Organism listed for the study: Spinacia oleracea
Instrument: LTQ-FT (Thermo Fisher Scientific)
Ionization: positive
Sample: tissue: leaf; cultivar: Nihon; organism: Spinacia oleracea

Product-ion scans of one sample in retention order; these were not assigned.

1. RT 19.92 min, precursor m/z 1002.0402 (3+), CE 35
strong (>30%): 946.720 964.785 970.404 971.068 976.402 980.424 983.905 986.159
medium (5-30%): 915.707 921.676 922.862 928.261 935.371 937.501 940.375 941.491 947.612 959.061 961.060 966.798 977.811 981.316 1300.362 1309.567 1317.859 1362.229 1381.728 1420.204

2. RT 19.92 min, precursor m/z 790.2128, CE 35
strong (>30%): 333.081 334.166
medium (5-30%): 318.163 319.008 345.064 375.307 376.087 441.260 476.894 478.153 495.031 495.736 607.064 627.213 731.912 771.145 775.916
weak (<5%): 561.800 590.206 658.061 673.205 715.733 733.602

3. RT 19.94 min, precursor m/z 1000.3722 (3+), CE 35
strong (>30%): 920.869 946.176 969.973 975.720 979.629 982.961 1316.645
medium (5-30%): 895.856 921.551 933.826 940.550 951.834 956.779 958.122 960.328 963.197 963.805 964.457 966.203 969.348 974.112 974.846 980.323 985.235 1234.488 1308.045 1317.393 1418.623

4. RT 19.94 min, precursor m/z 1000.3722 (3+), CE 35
strong (>30%): 915.097 920.807 940.051 960.014 962.982 963.861 969.581 975.344 976.697 979.368 982.471 983.294 1409.886 1418.430
medium (5-30%): 878.039 895.726 901.721 909.016 934.556 936.282 945.745 946.810 951.438 971.039 1296.976 1308.261 1316.174 1353.266

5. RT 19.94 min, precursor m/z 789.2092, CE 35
strong (>30%): 333.034
medium (5-30%): 318.160 375.099 465.235 494.983 627.156 656.821

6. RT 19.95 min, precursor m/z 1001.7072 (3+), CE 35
strong (>30%): 964.220 970.033 975.993 979.965 983.331 1317.285
medium (5-30%): 915.636 921.257 928.543 935.336 940.768 946.614 947.260 949.686 951.202 951.944 953.698 960.806 964.952 966.917 970.785 973.548 977.557 980.690 985.731 1356.295 1410.672 1444.213

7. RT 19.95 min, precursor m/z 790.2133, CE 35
strong (>30%): 318.146 333.108 334.150 477.073 688.911
medium (5-30%): 376.136 394.268 406.130 466.273 483.263 496.042 511.346 540.049 561.326 583.525 600.202 619.124 631.620 652.298 657.545 661.282 675.282 715.629 743.888 762.402 765.779 772.488 774.610

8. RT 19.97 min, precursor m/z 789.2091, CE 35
strong (>30%): 333.020
medium (5-30%): 318.138 375.061 495.013 656.774
weak (<5%): 465.026

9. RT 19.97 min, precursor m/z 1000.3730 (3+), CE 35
strong (>30%): 920.953 969.515 970.245 975.587 979.609 983.123 1418.582
medium (5-30%): 886.462 909.166 914.816 934.115 940.195 945.925 954.214 958.097 960.303 963.806 964.423 965.975 966.590 967.359 973.732 977.646 982.400 1307.883 1316.271 1316.993 1410.199

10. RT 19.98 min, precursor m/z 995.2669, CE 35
strong (>30%): 317.960 333.199 339.162 500.894 970.618
medium (5-30%): 355.021 427.034 476.851 748.062 832.507 846.734 850.047 850.922 863.131 897.055 902.647 915.634 935.556 938.753 945.253 952.505 955.682 961.664 963.133 965.017 966.673 967.643 978.178

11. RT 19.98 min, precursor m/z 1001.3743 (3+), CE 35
strong (>30%): 920.882 960.599 969.541 970.192 975.828 979.651 983.065 985.580
medium (5-30%): 921.839 940.290 946.300 951.253 952.198 954.520 955.530 957.705 962.922 963.764 964.516 966.069 973.976 975.097 980.478 1296.928 1308.868 1316.233 1317.119 1418.641

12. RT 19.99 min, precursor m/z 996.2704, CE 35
strong (>30%): 336.127 710.883 798.425 802.885 864.326 874.278 885.605 896.999 901.284 930.426 933.623 934.224 970.630 974.893 978.578
medium (5-30%): 298.739 319.281 322.071 333.065 491.221 531.290 675.251 734.960 737.048 834.220 856.598 914.353 947.975

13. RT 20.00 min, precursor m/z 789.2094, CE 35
strong (>30%): 333.114
medium (5-30%): 318.037 374.970 465.204 494.810 626.903 656.862

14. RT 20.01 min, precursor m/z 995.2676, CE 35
strong (>30%): 333.030 338.978 501.162 855.911 967.167
medium (5-30%): 301.108 317.306 318.036 495.144 536.992 632.421 711.362 768.606 783.757 785.233 814.532 819.347 832.699 846.858 848.512 863.533 882.614 923.425 933.617 937.943 958.733 959.338 964.265

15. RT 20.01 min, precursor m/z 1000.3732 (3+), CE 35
strong (>30%): 963.920 970.006 975.673 979.609 983.031 1316.685
medium (5-30%): 920.685 921.422 939.924 945.823 951.614 952.637 954.812 960.293 961.177 966.471 969.169 974.468 977.286 980.360 982.276 983.724 985.325 1307.790 1410.526 1418.847 1419.636 1443.574

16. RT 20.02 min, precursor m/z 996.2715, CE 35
strong (>30%): 858.258 866.607 914.845 925.161 971.026 974.057 976.982 978.318
medium (5-30%): 291.909 333.285 462.948 491.079 492.059 582.164 637.182 637.967 660.302 700.345 717.300 820.384 832.963 834.592 867.223 871.364 874.197 919.541 922.949 967.320

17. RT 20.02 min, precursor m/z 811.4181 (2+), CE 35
strong (>30%): 680.034 736.526
medium (5-30%): 666.055 680.890 722.609 727.564 737.399 787.808 788.446 793.495 994.402 1065.329 1066.340 1164.473 1165.516 1166.454 1221.477 1222.489

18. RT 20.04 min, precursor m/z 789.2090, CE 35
strong (>30%): 333.070
medium (5-30%): 318.037 375.028 465.069 495.142 656.839
weak (<5%): 627.195

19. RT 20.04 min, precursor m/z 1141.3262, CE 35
strong (>30%): 1082.492 1083.579 1122.504
medium (5-30%): 1054.392 1081.844 1123.634

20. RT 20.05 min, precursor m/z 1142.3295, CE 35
strong (>30%): 1083.550
medium (5-30%): 1012.641 1055.619 1082.618 1084.635 1123.610 1124.631

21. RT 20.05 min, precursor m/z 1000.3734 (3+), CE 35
strong (>30%): 920.865 946.106 969.781 975.194 975.851 979.621 982.990 1317.118 1419.208
medium (5-30%): 913.621 914.973 935.263 952.107 956.213 957.158 957.999 962.669 963.455 964.270 973.724 976.770 980.304 985.367 1234.230 1307.817 1308.532 1316.385 1418.246

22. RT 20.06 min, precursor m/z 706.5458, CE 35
strong (>30%): 396.537 593.673 600.922 607.183 611.919 654.357 658.321 662.949 668.763 680.484 681.975 683.233 684.059 686.562 688.655 690.837

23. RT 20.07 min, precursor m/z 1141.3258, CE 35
strong (>30%): 1082.519 1083.480 1122.499
medium (5-30%): 1081.581 1123.580
weak (<5%): 1011.314

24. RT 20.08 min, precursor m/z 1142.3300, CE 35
strong (>30%): 1083.406 1123.513
medium (5-30%): 1012.505 1084.581 1124.657
weak (<5%): 1055.134

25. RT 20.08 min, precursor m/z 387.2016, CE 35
strong (>30%): 207.104 225.017 369.413
medium (5-30%): 137.089 147.188 189.230 228.772 297.272 342.931 349.713 368.793
weak (<5%): 174.174 342.083 378.676

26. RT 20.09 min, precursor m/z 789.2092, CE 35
strong (>30%): 333.102
medium (5-30%): 318.217 495.244 656.789
weak (<5%): 627.002

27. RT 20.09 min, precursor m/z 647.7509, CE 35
strong (>30%): 512.237 557.318 606.757 611.341 612.340 630.674 631.858 633.219

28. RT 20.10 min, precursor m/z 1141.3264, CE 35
strong (>30%): 1082.435 1083.508 1122.513
medium (5-30%): 1123.543

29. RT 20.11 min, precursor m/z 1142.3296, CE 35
strong (>30%): 1083.481 1084.499 1123.546
medium (5-30%): 1082.299 1124.670

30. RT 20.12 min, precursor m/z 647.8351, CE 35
strong (>30%): 557.404 606.824 628.723 631.196 632.105 633.054

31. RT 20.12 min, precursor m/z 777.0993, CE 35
strong (>30%): 601.005 607.062 682.186 719.028 743.506 752.189 759.387
medium (5-30%): 683.096 709.942 727.509 733.714 737.280 744.550 745.711 749.647

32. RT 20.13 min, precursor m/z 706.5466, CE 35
strong (>30%): 593.647 595.085 607.014 612.028 654.272 658.426 680.382 682.534 683.521
medium (5-30%): 663.436 690.766

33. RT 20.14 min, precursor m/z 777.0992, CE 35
strong (>30%): 606.896 748.517 752.076
medium (5-30%): 607.711 619.528 663.473 682.106 714.284 716.103 738.309 739.708 744.291 745.456 758.522 759.483

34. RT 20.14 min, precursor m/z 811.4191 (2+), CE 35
strong (>30%): 679.710 680.419 736.217 737.014
medium (5-30%): 666.070 666.979 722.413 723.044 728.008 787.767 788.397 789.053 793.091 794.008 994.350 1065.423 1066.425 1164.441 1165.410 1166.500 1221.539 1222.462

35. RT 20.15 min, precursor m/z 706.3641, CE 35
strong (>30%): 606.923 612.118 650.176 658.198 676.163 682.680 683.999
medium (5-30%): 595.111 601.321 654.448 666.527 681.793 686.561

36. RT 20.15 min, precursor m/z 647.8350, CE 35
strong (>30%): 607.087 611.992

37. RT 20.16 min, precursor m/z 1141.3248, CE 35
strong (>30%): 1082.375 1083.477 1122.497
medium (5-30%): 1054.580 1123.616

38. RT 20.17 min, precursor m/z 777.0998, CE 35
strong (>30%): 606.659 607.263 611.964 682.245 686.351 721.143 736.448 737.674 746.039 748.208 757.425

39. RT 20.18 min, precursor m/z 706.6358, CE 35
strong (>30%): 606.914 607.919 612.305 658.248 680.588 682.198 683.060 684.187
medium (5-30%): 593.441 661.213 689.075

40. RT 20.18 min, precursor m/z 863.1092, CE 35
strong (>30%): 607.063 675.998 724.908 764.344 794.803 796.008 807.975 811.271 831.572 834.499 838.666 847.236 848.797

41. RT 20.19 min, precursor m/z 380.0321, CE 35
strong (>30%): 311.056 311.962
medium (5-30%): 309.989

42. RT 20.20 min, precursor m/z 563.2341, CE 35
strong (>30%): 401.123 523.742 533.456
medium (5-30%): 208.058 240.127 339.775 371.336 387.313 416.415 420.344 426.293 427.274 432.197 433.699 470.944 475.176 484.316 487.879 490.412 491.308 494.087 506.304 513.062 525.417 534.339 544.890 553.922
weak (<5%): 517.217

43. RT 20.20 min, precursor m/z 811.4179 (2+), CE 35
strong (>30%): 666.030 679.783 680.525 722.662 736.342 737.006 1164.474
medium (5-30%): 308.237 666.937 723.400 727.284 728.115 788.100 793.124 793.919 994.343 995.427 1065.377 1066.426 1165.491 1166.498 1221.486 1222.505
weak (<5%): 780.334

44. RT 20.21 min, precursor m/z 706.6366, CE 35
strong (>30%): 606.830 607.486 612.215 658.259 661.145 663.078 671.557 676.788 682.131 682.783 683.525 688.850 690.711

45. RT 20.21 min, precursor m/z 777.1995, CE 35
strong (>30%): 606.953 682.484 718.905 743.851 748.261 751.910
medium (5-30%): 698.878 724.664 730.185 737.311 749.179

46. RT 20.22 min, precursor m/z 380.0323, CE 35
strong (>30%): 311.962
medium (5-30%): 310.054 311.125

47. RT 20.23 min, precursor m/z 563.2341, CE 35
strong (>30%): 475.320 489.013 533.903
medium (5-30%): 274.189 286.293 298.324 307.221 315.265 339.656 342.385 351.229 371.334 395.399 401.092 497.020 524.827 535.372 541.582 553.501 554.204
weak (<5%): 518.153

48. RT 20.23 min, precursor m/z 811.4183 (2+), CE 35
strong (>30%): 679.784 680.556 736.628
medium (5-30%): 666.116 667.073 722.719 728.185 737.429 788.194 793.568 1065.335 1066.421 1164.475 1165.466 1221.483 1222.449
weak (<5%): 788.936 1166.406 1223.490

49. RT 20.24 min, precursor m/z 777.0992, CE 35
strong (>30%): 606.904 611.965 654.289 682.194 743.500 748.198 752.141 757.881 759.089 759.888

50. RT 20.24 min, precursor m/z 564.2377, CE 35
strong (>30%): 402.164 435.869 442.484 462.178 467.098 519.490 531.934 533.306 542.071 553.381
medium (5-30%): 387.965 390.037 408.978 435.031 448.194 468.768 471.972 478.034 503.957 508.790 515.537 518.528 520.156 534.663 536.941 547.331

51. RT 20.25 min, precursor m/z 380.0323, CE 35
strong (>30%): 311.963
medium (5-30%): 309.999 310.988
